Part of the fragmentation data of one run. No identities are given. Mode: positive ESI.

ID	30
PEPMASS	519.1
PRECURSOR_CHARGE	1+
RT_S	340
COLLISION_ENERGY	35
281.1, int 100
290.4, int 4
298.4, int 4
299.0, int 4
472.7, int 23
482.9, int 4
500.7, int 36
501.5, int 5
503.0, int 53
519.0, int 5

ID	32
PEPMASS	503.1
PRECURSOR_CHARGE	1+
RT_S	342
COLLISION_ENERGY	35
221.2, int 7
281.2, int 100
298.5, int 6
341.1, int 12
415.0, int 26
456.8, int 2
466.8, int 2
484.9, int 10

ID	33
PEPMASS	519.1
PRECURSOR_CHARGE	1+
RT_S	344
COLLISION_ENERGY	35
281.1, int 100
298.7, int 10
393.2, int 4
415.1, int 8
443.1, int 7
480.2, int 5
500.8, int 29
502.2, int 14
503.0, int 52
519.1, int 5

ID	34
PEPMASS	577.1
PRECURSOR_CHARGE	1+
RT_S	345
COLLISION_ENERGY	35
221.1, int 57
281.1, int 96
355.1, int 100
415.1, int 54
484.7, int 11
489.0, int 18
531.0, int 19
540.8, int 18
557.3, int 10
559.0, int 53

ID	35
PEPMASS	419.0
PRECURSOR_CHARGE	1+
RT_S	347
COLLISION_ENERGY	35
327.5, int 6
328.4, int 4
329.0, int 8
330.1, int 24
331.0, int 9
346.3, int 5
372.9, int 6
400.9, int 100
403.1, int 24
419.0, int 6

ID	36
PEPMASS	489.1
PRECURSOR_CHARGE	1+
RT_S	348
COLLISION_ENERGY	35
401.0, int 100
418.0, int 2
418.7, int 3
470.9, int 12

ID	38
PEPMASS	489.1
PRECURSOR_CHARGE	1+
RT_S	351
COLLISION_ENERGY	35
401.0, int 100
418.6, int 2
442.9, int 3
452.9, int 3
469.3, int 2
470.8, int 11

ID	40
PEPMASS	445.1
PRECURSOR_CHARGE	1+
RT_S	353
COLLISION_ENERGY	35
341.1, int 19
358.6, int 3
398.6, int 3
426.9, int 8
429.0, int 100

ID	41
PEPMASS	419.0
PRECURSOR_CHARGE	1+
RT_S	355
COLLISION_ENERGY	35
329.0, int 12
330.0, int 34
331.2, int 13
350.9, int 3
373.1, int 4
374.1, int 3
400.9, int 100
401.9, int 4
403.1, int 24
418.7, int 5

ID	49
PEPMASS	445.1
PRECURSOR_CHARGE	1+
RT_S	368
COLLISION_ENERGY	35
341.0, int 16
409.0, int 2
426.9, int 8
429.1, int 100

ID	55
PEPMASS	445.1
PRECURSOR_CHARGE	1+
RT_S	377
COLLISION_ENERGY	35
341.1, int 25
398.8, int 2
426.4, int 2
427.1, int 7
429.1, int 100

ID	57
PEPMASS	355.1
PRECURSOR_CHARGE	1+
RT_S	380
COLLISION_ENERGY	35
267.0, int 100
285.0, int 13
336.9, int 2
339.1, int 4

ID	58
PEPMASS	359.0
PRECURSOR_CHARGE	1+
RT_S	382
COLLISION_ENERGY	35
268.1, int 10
269.1, int 14
270.2, int 24
271.0, int 11
287.0, int 2
327.0, int 10
341.0, int 100
342.9, int 3
359.1, int 2

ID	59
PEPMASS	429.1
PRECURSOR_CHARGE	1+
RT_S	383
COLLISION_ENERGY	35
319.0, int 5
340.9, int 100
358.0, int 5
358.9, int 7
410.9, int 4

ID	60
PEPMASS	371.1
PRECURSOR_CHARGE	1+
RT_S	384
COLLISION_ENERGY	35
147.0, int 2
282.2, int 3
283.0, int 3
352.9, int 12
355.0, int 100

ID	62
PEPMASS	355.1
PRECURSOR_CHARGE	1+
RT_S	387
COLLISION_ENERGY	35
267.0, int 100
269.1, int 2
284.9, int 14
339.1, int 4

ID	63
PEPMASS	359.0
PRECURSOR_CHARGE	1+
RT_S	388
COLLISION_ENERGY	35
268.1, int 7
269.1, int 17
270.0, int 21
271.0, int 8
313.0, int 3
327.0, int 6
341.0, int 100
342.2, int 4
343.1, int 3
358.7, int 4

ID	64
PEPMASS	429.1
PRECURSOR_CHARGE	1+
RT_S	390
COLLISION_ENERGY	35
319.0, int 6
341.0, int 100
358.6, int 9
411.0, int 3

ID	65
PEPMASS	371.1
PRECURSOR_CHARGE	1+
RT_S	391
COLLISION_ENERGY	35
129.1, int 2
258.9, int 3
282.2, int 2
283.0, int 3
352.9, int 10
355.1, int 100

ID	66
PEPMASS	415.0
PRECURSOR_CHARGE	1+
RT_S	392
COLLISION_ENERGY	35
327.0, int 100
344.7, int 11
396.9, int 8
399.0, int 3

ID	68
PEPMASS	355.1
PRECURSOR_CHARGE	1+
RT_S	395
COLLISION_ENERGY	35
267.0, int 100
284.9, int 13
336.9, int 2
339.2, int 5

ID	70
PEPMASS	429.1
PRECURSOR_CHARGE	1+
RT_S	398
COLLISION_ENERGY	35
319.1, int 5
341.0, int 100
357.6, int 2
358.6, int 8
411.0, int 2

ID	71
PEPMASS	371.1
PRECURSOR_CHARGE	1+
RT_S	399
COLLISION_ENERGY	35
147.0, int 3
281.2, int 2
282.1, int 3
352.9, int 7
355.1, int 100

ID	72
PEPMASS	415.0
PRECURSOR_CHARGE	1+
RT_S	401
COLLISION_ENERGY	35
327.0, int 100
343.9, int 2
344.8, int 7
396.9, int 6
399.1, int 3

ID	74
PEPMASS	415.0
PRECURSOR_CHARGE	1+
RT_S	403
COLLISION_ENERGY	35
327.0, int 100
344.9, int 9
397.0, int 3
399.1, int 4

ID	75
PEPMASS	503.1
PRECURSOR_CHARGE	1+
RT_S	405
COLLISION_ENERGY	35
221.0, int 8
265.0, int 4
281.1, int 100
298.5, int 10
341.0, int 7
415.0, int 27
485.0, int 5

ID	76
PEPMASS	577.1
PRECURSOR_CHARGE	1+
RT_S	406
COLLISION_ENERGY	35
221.2, int 56
265.1, int 15
267.0, int 11
281.0, int 53
341.1, int 9
355.1, int 100
401.0, int 13
415.1, int 34
489.0, int 26
556.8, int 9

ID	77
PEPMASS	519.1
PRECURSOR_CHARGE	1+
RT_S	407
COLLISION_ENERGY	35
223.0, int 3
267.0, int 3
281.1, int 100
298.8, int 4
341.1, int 5
415.0, int 5
456.9, int 3
478.4, int 3
500.9, int 9
502.9, int 31

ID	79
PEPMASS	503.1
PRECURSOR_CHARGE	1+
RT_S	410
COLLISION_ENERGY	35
221.2, int 5
265.0, int 2
281.1, int 100
298.0, int 2
298.8, int 5
341.1, int 11
415.1, int 26

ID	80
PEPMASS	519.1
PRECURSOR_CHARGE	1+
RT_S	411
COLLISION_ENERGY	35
265.1, int 2
281.0, int 100
293.0, int 2
298.8, int 14
355.6, int 3
415.1, int 2
472.2, int 2
475.2, int 3
501.0, int 8
503.1, int 78

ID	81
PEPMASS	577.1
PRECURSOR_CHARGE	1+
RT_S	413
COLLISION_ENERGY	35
207.0, int 21
221.2, int 53
249.1, int 10
267.0, int 13
281.0, int 70
355.1, int 100
415.1, int 47
463.1, int 8
474.0, int 15
488.9, int 19

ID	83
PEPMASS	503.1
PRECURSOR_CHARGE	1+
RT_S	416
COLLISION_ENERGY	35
221.1, int 6
265.0, int 3
281.1, int 100
298.3, int 7
299.0, int 6
340.9, int 9
415.1, int 26

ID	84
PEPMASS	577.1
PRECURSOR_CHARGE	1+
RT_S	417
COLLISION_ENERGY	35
221.1, int 77
267.0, int 39
281.0, int 91
297.2, int 10
355.1, int 100
401.0, int 9
415.1, int 42
446.2, int 8
488.9, int 20
523.1, int 20

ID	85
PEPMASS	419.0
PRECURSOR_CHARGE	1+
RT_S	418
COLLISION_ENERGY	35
285.1, int 2
328.0, int 9
328.9, int 13
330.1, int 24
331.2, int 8
350.1, int 2
377.9, int 3
401.2, int 100
402.2, int 4
403.2, int 32

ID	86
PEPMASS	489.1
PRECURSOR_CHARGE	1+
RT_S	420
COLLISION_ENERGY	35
401.0, int 100
418.8, int 3

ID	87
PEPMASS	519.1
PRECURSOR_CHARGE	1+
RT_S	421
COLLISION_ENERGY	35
233.2, int 3
265.3, int 4
281.1, int 100
296.3, int 2
298.7, int 8
415.1, int 3
455.6, int 2
477.1, int 3
502.8, int 52
503.5, int 2

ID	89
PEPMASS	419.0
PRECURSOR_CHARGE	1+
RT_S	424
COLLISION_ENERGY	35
327.3, int 2
328.1, int 4
328.9, int 15
330.0, int 19
331.0, int 15
347.1, int 2
348.1, int 5
401.0, int 100
401.9, int 3
403.1, int 27

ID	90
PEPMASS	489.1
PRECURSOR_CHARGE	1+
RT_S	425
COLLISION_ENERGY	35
401.1, int 100
418.5, int 5

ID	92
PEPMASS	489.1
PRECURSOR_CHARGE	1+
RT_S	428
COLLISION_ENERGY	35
399.6, int 2
401.0, int 100
471.0, int 8

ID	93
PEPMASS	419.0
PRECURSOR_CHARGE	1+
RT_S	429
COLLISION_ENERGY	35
328.4, int 8
329.1, int 20
330.1, int 33
331.2, int 15
332.6, int 4
348.9, int 4
374.9, int 7
401.0, int 100
402.0, int 9
403.1, int 34

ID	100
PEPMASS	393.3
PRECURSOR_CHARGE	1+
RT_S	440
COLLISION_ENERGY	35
134.2, int 10
281.0, int 20
337.5, int 7
349.0, int 8
350.0, int 7
356.9, int 11
365.2, int 8
375.1, int 100
376.0, int 9
384.8, int 9

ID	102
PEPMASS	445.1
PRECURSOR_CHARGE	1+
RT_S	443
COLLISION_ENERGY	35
341.0, int 26
358.5, int 3
426.9, int 8
429.0, int 100

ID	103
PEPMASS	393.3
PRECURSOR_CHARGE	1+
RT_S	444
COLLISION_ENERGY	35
259.3, int 6
281.3, int 18
322.1, int 6
333.7, int 11
349.0, int 11
356.9, int 12
364.8, int 9
365.8, int 6
374.9, int 100
375.9, int 15

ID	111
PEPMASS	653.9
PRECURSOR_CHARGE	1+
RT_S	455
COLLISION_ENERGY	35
521.0, int 16
538.1, int 12
539.2, int 78
540.0, int 100
549.2, int 11
558.6, int 24
559.8, int 57
609.2, int 12
635.8, int 56
637.0, int 61

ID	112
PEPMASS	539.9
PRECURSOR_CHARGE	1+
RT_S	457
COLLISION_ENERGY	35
425.0, int 2
445.1, int 5
446.0, int 12
520.9, int 3
522.7, int 100
539.9, int 5

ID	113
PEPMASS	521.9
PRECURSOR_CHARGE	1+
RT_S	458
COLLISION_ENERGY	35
335.2, int 17
408.8, int 16
409.9, int 17
428.9, int 100
430.0, int 34
443.9, int 23
446.7, int 17
504.9, int 57
506.0, int 67
506.9, int 26

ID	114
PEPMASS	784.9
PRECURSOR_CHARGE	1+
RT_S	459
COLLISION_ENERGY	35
652.7, int 14
670.0, int 85
670.8, int 100
690.5, int 68
691.2, int 14
695.8, int 16
713.6, int 21
734.6, int 17
765.8, int 28
766.7, int 50

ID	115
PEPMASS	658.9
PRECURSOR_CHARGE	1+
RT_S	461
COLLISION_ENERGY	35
526.9, int 46
543.6, int 53
544.8, int 100
562.4, int 49
565.0, int 22
622.8, int 28
639.5, int 12
640.1, int 7
640.8, int 40
641.9, int 8

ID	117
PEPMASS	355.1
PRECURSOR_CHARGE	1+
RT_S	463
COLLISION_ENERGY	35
267.0, int 100
284.9, int 15
339.2, int 5

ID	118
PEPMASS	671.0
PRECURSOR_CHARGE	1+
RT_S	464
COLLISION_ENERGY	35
539.7, int 89
556.1, int 53
557.0, int 100
575.6, int 10
576.8, int 51
577.5, int 10
651.9, int 29
652.9, int 59
653.8, int 20
670.8, int 13

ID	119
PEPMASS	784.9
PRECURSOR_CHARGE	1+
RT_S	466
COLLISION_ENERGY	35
670.0, int 63
670.9, int 100
690.1, int 21
690.9, int 45
707.8, int 33
726.0, int 24
740.7, int 39
765.8, int 20
766.9, int 88
767.8, int 24

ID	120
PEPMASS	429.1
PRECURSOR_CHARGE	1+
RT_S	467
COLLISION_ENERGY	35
319.1, int 4
334.9, int 15
341.0, int 100
358.7, int 11
411.0, int 5

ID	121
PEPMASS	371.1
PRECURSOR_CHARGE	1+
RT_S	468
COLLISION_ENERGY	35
147.1, int 2
258.9, int 2
276.9, int 3
282.2, int 2
352.9, int 6
355.1, int 100

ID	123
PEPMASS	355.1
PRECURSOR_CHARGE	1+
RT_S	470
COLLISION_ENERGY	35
267.0, int 100
285.0, int 14
339.1, int 4

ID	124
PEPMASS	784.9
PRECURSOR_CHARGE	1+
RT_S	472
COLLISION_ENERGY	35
653.2, int 10
669.9, int 100
671.1, int 62
690.0, int 18
690.8, int 65
740.3, int 15
753.2, int 13
766.0, int 40
767.0, int 40
768.1, int 22

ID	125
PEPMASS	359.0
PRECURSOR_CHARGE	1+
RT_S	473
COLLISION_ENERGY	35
265.0, int 6
268.0, int 8
269.0, int 25
270.0, int 33
270.9, int 13
287.0, int 4
327.0, int 11
341.0, int 100
342.0, int 5
358.7, int 7

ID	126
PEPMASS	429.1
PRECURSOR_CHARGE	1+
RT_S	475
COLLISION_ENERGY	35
318.9, int 5
334.9, int 15
341.0, int 100
353.0, int 2
358.6, int 11
411.0, int 5

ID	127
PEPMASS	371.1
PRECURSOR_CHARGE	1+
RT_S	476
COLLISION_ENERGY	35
352.8, int 7
355.1, int 100

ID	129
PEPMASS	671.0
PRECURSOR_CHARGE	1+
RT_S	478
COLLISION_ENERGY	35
539.9, int 58
555.9, int 27
556.9, int 100
558.7, int 10
576.6, int 45
577.4, int 11
643.0, int 13
651.8, int 14
653.2, int 58
653.9, int 18

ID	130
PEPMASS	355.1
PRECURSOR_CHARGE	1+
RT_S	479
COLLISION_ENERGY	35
267.0, int 100
284.9, int 14
339.1, int 4

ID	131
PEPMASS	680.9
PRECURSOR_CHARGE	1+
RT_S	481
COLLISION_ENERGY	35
430.9, int 3
492.9, int 9
544.8, int 4
566.8, int 7
584.9, int 2
586.9, int 100
604.9, int 4
660.1, int 3
662.1, int 6
663.0, int 7

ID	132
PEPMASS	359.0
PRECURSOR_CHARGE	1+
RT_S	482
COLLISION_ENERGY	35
265.0, int 7
268.3, int 8
269.0, int 23
270.0, int 31
271.0, int 12
287.0, int 4
289.1, int 3
327.0, int 10
341.1, int 100
343.0, int 4

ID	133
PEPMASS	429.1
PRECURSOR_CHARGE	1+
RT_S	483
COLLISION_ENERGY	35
319.0, int 4
335.0, int 15
341.1, int 100
358.5, int 7
411.0, int 5

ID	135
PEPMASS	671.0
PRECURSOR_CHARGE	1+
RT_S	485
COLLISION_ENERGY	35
539.8, int 52
556.3, int 75
557.0, int 87
577.0, int 85
594.7, int 15
612.1, int 12
626.9, int 11
652.9, int 100
653.8, int 23
654.9, int 13

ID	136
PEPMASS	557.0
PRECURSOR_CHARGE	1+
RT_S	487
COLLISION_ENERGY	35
462.2, int 5
463.0, int 6
537.9, int 3
538.9, int 14
539.9, int 100
557.0, int 3

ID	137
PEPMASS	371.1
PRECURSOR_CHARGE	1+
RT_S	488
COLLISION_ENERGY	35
129.0, int 2
147.0, int 2
259.0, int 2
276.9, int 2
283.3, int 2
352.9, int 7
355.1, int 100

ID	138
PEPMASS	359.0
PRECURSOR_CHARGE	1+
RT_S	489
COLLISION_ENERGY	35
264.9, int 8
268.0, int 19
269.0, int 23
270.0, int 38
271.0, int 23
287.9, int 5
327.0, int 15
340.6, int 16
341.2, int 100
358.7, int 7

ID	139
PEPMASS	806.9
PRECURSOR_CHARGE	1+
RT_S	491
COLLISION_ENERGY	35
540.9, int 33
619.3, int 26
669.5, int 17
675.0, int 38
692.0, int 49
692.9, int 22
695.8, int 20
712.8, int 100
788.7, int 24
789.7, int 33

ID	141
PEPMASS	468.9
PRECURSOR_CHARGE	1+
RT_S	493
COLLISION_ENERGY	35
285.1, int 3
333.1, int 4
355.1, int 8
374.3, int 6
375.2, int 18
426.7, int 16
427.9, int 3
450.7, int 100
451.9, int 9
468.8, int 24

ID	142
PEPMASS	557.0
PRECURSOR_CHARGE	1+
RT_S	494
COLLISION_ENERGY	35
441.9, int 4
442.9, int 9
462.0, int 5
463.0, int 11
522.9, int 3
539.3, int 49
540.0, int 100
557.1, int 5

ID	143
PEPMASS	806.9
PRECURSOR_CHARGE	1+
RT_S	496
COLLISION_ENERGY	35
526.1, int 16
535.2, int 13
674.9, int 24
692.8, int 100
710.4, int 21
712.8, int 80
746.2, int 13
765.6, int 13
771.0, int 21
788.9, int 54

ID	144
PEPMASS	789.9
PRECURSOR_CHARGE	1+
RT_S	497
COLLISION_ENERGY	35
565.1, int 19
609.8, int 25
662.2, int 19
674.9, int 76
675.9, int 100
693.7, int 23
695.1, int 65
695.9, int 84
771.7, int 85
772.7, int 18

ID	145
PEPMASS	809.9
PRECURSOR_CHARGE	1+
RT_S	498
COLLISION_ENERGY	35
680.7, int 16
696.8, int 9
697.7, int 23
716.9, int 44
717.8, int 16
745.5, int 9
792.2, int 20
792.8, int 100
793.8, int 54
794.8, int 50

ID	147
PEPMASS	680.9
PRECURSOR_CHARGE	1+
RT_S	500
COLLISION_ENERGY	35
431.0, int 2
493.1, int 8
566.0, int 3
567.0, int 6
587.0, int 100
604.8, int 10
659.9, int 3
662.7, int 11
663.7, int 2

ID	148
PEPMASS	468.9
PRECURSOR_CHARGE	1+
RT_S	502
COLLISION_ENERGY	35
332.9, int 4
355.0, int 6
373.9, int 3
375.0, int 21
426.8, int 18
427.8, int 2
450.8, int 100
451.8, int 6
468.8, int 20

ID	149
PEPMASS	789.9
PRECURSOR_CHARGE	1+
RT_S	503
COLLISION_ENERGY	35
504.2, int 18
653.4, int 25
675.6, int 50
676.7, int 26
695.7, int 100
711.8, int 17
713.9, int 20
731.3, int 25
771.5, int 97
772.6, int 22

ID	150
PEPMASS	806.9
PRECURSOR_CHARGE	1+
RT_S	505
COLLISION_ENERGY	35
596.8, int 9
671.0, int 22
692.9, int 100
712.7, int 69
750.2, int 9
751.7, int 9
756.1, int 14
770.8, int 10
788.9, int 39
789.7, int 12

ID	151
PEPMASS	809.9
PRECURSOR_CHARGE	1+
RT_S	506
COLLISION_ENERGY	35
680.9, int 11
696.9, int 20
697.9, int 41
714.8, int 12
717.0, int 52
717.7, int 33
792.3, int 39
792.9, int 100
793.8, int 44
794.8, int 51

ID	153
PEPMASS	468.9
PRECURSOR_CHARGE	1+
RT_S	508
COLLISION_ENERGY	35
354.2, int 2
355.0, int 10
374.3, int 8
375.0, int 18
426.9, int 15
427.9, int 6
450.2, int 8
450.9, int 100
452.0, int 4
468.7, int 29

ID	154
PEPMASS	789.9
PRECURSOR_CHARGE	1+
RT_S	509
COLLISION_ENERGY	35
562.1, int 26
675.3, int 88
676.0, int 70
695.3, int 90
696.0, int 36
713.6, int 24
732.7, int 47
770.5, int 49
771.5, int 100
772.3, int 28

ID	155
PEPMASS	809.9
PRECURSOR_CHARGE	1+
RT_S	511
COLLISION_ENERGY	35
680.7, int 16
697.8, int 32
715.2, int 11
716.8, int 30
717.9, int 19
735.4, int 4
792.8, int 100
793.8, int 49
794.6, int 46
810.2, int 4

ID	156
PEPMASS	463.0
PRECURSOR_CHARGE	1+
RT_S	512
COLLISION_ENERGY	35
348.9, int 8
368.9, int 37
421.3, int 4
444.7, int 38
445.9, int 100
463.1, int 15

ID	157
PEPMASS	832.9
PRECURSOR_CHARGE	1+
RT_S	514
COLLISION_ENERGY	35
647.0, int 5
720.0, int 7
721.1, int 5
738.8, int 4
739.8, int 5
741.0, int 20
798.4, int 4
816.3, int 21
817.0, int 100
818.0, int 14

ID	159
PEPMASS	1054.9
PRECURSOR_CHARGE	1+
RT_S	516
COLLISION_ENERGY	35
875.8, int 22
921.7, int 39
922.7, int 20
939.9, int 48
940.7, int 50
958.6, int 19
960.9, int 100
978.6, int 24
995.2, int 28
1036.2, int 48

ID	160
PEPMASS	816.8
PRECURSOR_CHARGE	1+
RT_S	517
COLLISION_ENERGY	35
629.0, int 6
646.4, int 4
680.9, int 4
701.9, int 8
703.0, int 10
722.2, int 20
722.9, int 100
740.6, int 37
798.9, int 11
799.8, int 4

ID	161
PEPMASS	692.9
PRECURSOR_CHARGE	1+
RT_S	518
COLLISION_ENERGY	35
404.9, int 6
579.0, int 14
579.9, int 9
597.5, int 4
599.7, int 24
617.0, int 7
658.1, int 7
675.6, int 100
676.5, int 20
693.2, int 9

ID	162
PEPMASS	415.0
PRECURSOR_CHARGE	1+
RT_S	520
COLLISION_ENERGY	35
320.9, int 4
327.0, int 100
344.6, int 13
396.9, int 9
399.1, int 4

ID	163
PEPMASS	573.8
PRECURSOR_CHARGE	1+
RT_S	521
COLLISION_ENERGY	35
418.9, int 12
459.0, int 65
460.1, int 42
479.0, int 64
479.9, int 27
516.2, int 12
553.8, int 19
555.0, int 100
555.8, int 91
557.1, int 30

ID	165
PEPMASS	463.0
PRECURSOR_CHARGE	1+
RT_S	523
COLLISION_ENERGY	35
197.1, int 2
348.7, int 6
368.1, int 3
368.9, int 27
390.3, int 2
421.7, int 5
439.7, int 4
445.0, int 49
446.0, int 100
462.9, int 11

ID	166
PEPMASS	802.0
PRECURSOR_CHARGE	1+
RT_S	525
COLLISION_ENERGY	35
669.1, int 37
670.5, int 13
687.1, int 50
688.1, int 81
705.2, int 36
706.2, int 37
707.8, int 100
765.9, int 34
783.1, int 30
784.9, int 71

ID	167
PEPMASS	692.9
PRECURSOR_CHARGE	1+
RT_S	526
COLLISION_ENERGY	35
558.1, int 13
561.8, int 11
580.0, int 27
598.9, int 16
599.9, int 50
617.7, int 19
658.7, int 12
675.1, int 87
675.8, int 100
676.7, int 43

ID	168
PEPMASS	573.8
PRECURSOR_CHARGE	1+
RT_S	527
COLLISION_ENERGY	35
441.0, int 16
458.9, int 61
459.9, int 36
479.1, int 80
480.0, int 65
530.9, int 23
545.1, int 20
555.1, int 89
556.0, int 100
556.8, int 10

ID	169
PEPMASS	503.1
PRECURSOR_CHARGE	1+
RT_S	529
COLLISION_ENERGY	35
221.2, int 7
265.0, int 4
281.1, int 100
298.8, int 10
341.1, int 16
388.9, int 10
408.9, int 14
415.1, int 28
426.5, int 4
484.9, int 16

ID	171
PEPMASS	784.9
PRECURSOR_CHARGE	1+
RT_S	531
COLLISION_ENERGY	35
651.8, int 23
669.6, int 48
670.9, int 84
688.8, int 18
690.9, int 62
708.6, int 24
765.8, int 100
766.9, int 94
767.8, int 33
784.8, int 21

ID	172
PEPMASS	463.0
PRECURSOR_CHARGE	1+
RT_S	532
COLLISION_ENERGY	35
259.0, int 3
347.7, int 2
349.1, int 8
369.0, int 19
421.8, int 3
433.3, int 2
445.1, int 55
445.9, int 100
462.9, int 13

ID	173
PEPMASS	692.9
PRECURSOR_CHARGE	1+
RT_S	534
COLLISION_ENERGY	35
557.7, int 4
579.0, int 16
580.0, int 14
599.0, int 19
600.0, int 32
605.3, int 5
649.3, int 5
675.4, int 100
676.5, int 25
692.6, int 12

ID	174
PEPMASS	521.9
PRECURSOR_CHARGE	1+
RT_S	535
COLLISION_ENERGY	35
281.3, int 7
282.5, int 7
407.3, int 14
408.1, int 12
426.9, int 28
427.9, int 21
446.0, int 7
503.2, int 28
504.0, int 100
505.1, int 24

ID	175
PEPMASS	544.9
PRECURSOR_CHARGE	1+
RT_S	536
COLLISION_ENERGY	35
356.7, int 5
430.0, int 10
430.9, int 26
449.9, int 21
450.9, int 100
467.6, int 7
468.7, int 54
525.9, int 9
526.9, int 43
527.9, int 5

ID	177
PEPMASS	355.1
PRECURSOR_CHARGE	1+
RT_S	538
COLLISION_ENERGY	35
267.0, int 100
285.0, int 13
337.0, int 2
339.2, int 4

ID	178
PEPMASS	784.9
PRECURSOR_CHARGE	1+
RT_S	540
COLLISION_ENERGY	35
589.8, int 19
670.0, int 52
670.9, int 60
688.3, int 21
691.0, int 100
708.5, int 33
766.2, int 18
766.8, int 91
767.7, int 19
784.9, int 15

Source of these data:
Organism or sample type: Homo sapiens
Acquired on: Thermo LTQ XL
This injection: treatment: exercise on treadmill; method: gel loaded with 2ug_Protein; fraction: gel slice A; material: sweat; chromatography: Reversed phase; Easy-Spray PepMap 50µm x 150µm, 100Å, 2µm
Title: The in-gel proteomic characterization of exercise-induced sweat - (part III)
